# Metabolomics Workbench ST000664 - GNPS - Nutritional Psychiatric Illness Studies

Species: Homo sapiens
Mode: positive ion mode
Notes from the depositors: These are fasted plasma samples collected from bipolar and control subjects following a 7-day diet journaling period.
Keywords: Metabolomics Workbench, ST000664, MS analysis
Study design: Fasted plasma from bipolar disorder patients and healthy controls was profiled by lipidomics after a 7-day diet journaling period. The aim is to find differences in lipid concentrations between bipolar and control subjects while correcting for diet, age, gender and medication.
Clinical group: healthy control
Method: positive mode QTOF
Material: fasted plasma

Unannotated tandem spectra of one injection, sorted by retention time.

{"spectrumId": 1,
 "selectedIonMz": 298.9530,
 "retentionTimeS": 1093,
 "masses": [298.9515,243.0630,238.9971,217.0150,216.9481,186.9995,158.9976,130.9374,98.9747,96.9514],
 "heights": [689,508,496,401,363,999,282,690,264,252]}

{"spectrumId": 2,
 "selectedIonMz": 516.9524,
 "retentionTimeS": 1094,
 "masses": [516.9490,456.9934,456.9392,415.9397,374.9585,374.9340,358.9658,336.8870,256.9646,216.9495],
 "heights": [598,136,999,120,133,981,217,120,165,392]}

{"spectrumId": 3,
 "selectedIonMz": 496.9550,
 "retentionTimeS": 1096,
 "masses": [496.9528,434.9573,414.9658,376.9466,376.9269,374.9619,338.9758,332.9276,272.9055,256.9646],
 "heights": [805,184,159,161,290,295,271,999,140,503]}

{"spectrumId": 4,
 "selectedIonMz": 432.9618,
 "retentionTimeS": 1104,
 "masses": [432.9586,416.2393,414.9595,374.9380,372.9698,372.8871,315.0112,256.9637,216.9471,195.0325],
 "heights": [201,106,999,259,144,86,105,834,131,301]}

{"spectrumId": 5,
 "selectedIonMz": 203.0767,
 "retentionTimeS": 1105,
 "masses": [167.0800,161.0650,143.0551,143.0202,119.0207,111.0043,102.9697,101.0087,84.0046,82.9982],
 "heights": [61,122,679,333,124,111,67,956,52,999]}

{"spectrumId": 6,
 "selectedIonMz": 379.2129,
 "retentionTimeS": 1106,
 "masses": [275.0129,258.9631,257.9696,256.9989,256.9632,232.9652,214.9540,196.9419,172.9422,154.9328],
 "heights": [57,409,52,119,249,72,999,113,85,105]}

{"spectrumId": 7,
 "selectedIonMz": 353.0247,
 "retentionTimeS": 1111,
 "masses": [311.0179,293.0049,250.9921,232.9826,148.8882,146.8733],
 "heights": [163,764,245,999,393,226]}

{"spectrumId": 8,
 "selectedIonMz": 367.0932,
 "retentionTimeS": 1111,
 "masses": [367.0933,340.0872,309.0408,280.1030,263.0166,256.9674,216.9428,59.0620],
 "heights": [895,80,999,58,164,109,132,610]}

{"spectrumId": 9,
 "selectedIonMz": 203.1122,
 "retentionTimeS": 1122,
 "masses": [185.0918,167.0788,161.0644,155.0825,143.0542,143.0185,119.0171,111.0033,101.0089,82.9985],
 "heights": [92,105,141,82,771,307,77,128,999,895]}

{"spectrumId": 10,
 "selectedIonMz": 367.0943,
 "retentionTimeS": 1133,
 "masses": [367.0913,340.0824,309.0415,263.0183,59.0624],
 "heights": [742,103,999,66,674]}
